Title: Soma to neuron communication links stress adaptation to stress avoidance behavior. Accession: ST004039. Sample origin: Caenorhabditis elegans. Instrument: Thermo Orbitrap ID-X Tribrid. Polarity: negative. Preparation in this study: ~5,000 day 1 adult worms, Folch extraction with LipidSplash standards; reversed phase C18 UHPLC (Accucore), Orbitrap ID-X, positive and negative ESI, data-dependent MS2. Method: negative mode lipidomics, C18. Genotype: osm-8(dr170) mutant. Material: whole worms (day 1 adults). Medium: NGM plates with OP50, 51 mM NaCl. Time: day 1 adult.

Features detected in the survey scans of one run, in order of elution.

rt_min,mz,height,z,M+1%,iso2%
15.31,577.323,4.9e4,-,-,-
15.31,573.291,4.9e4,-,-,-
15.31,499.327,4.7e4,-,-,-
15.31,577.286,4.7e4,-,-,-
15.31,513.307,4.4e4,-,-,-
15.31,393.176,4.0e4,-,-,-
15.31,409.332,3.9e4,-,-,-
15.31,402.221,3.9e4,-,-,-
15.33,812.542,2.1e5,1,45,-
15.33,299.223,8.1e4,-,-,-
15.33,369.264,8.0e4,-,-,-
15.33,411.311,7.5e4,-,-,-
15.33,367.249,5.9e4,-,-,-
15.33,327.108,5.7e4,-,-,-
15.33,573.328,5.6e4,-,-,-
15.33,340.294,5.4e4,-,-,-
15.33,499.291,5.3e4,-,-,-
15.33,485.312,5.1e4,-,-,-
15.33,483.369,5.1e4,-,-,-
15.33,561.328,5.0e4,-,-,-
15.33,467.374,4.7e4,-,-,-
15.33,261.171,4.6e4,-,-,-
15.33,459.296,4.3e4,-,-,-
15.33,474.242,3.9e4,-,-,-
15.33,445.171,3.6e4,-,-,-
15.33,661.344,3.5e4,-,-,-
15.33,545.333,3.5e4,-,-,-
15.36,383.316,4.4e4,-,-,-
15.36,575.271,4.4e4,-,-,-
15.38,928.625,1.1e5,1,53,-
15.38,290.133,5.2e4,-,-,-
15.38,448.227,4.6e4,-,-,-
15.38,631.333,3.6e4,-,-,-
15.41,772.585,1.0e5,-,-,-
15.41,523.510,6.2e4,-,-,-
15.41,302.133,3.5e4,-,-,-
15.43,784.547,2.1e5,1,34,-
15.43,967.696,6.3e4,-,-,-
15.46,768.554,1.8e5,1,54,-
15.46,775.585,9.5e4,1,59,-
15.46,491.213,5.1e4,-,-,-
15.46,479.213,3.9e4,-,-,-
15.46,457.317,3.4e4,-,-,-
15.48,663.520,1.9e5,-,-,-
15.48,729.553,1.4e5,-,-,-
15.48,1455.099,1.2e5,-,-,-
15.48,890.550,9.8e4,-,-,-
15.48,789.539,7.1e4,-,-,-
15.48,719.314,6.1e4,-,-,-
15.48,323.150,5.6e4,-,-,-
15.48,513.270,5.5e4,-,-,-
15.48,507.281,5.0e4,-,-,-
15.48,494.224,4.4e4,-,-,-
15.51,814.596,1.3e5,1,65,-
15.51,830.591,1.2e5,-,-,-
15.51,470.188,4.8e4,-,-,-
15.51,537.255,3.5e4,-,-,-
15.53,865.636,1.8e5,-,-,-
15.53,944.664,1.6e5,-,-,-
15.53,838.617,1.2e5,-,-,-
15.53,555.536,1.0e5,-,-,-
15.53,834.563,6.9e4,-,-,-
15.53,770.532,6.0e4,-,-,-
15.56,771.635,1.6e5,-,-,-
15.56,539.271,3.4e4,-,-,-
15.58,647.474,1.0e5,-,-,-
15.58,408.151,3.8e4,-,-,-
15.61,764.560,9.6e4,1,53,-
15.61,954.641,9.4e4,1,51,-
15.61,818.628,8.0e4,-,-,-
15.61,664.524,7.0e4,-,-,-
15.61,577.287,3.7e4,-,-,-
15.63,827.588,7.8e4,-,-,-
15.63,848.629,6.3e4,-,-,-
15.66,766.575,1.8e5,1,41,-
15.66,772.584,1.3e5,1,54,-
15.66,755.579,9.7e4,-,-,-
15.66,305.023,6.3e4,-,-,-
15.66,317.977,4.7e4,-,-,-
15.69,625.505,6.9e4,-,-,-
15.69,376.206,4.0e4,-,-,-
15.71,313.078,1.8e5,-,-,-
15.71,800.580,1.5e5,-,-,-
15.71,775.585,1.0e5,-,-,-
15.71,452.177,4.2e4,-,-,-
15.74,802.596,2.1e5,1,44,-
15.74,716.510,5.8e4,-,-,-
15.74,819.659,4.2e4,-,-,-
15.76,485.457,1.9e5,-,-,-
15.76,892.565,1.1e5,-,-,-
15.76,838.306,1.0e5,-,-,-
15.76,800.360,9.2e4,-,-,-
15.76,791.555,8.7e4,1,70,-
15.76,651.520,7.8e4,-,-,-
15.76,258.143,5.1e4,-,-,-
15.76,270.215,5.0e4,-,-,-
15.79,806.570,2.4e5,1,50,-
15.79,1474.122,2.2e5,1,115,-
15.79,718.539,2.1e5,1,35,-
15.79,657.543,1.8e5,1,48,-
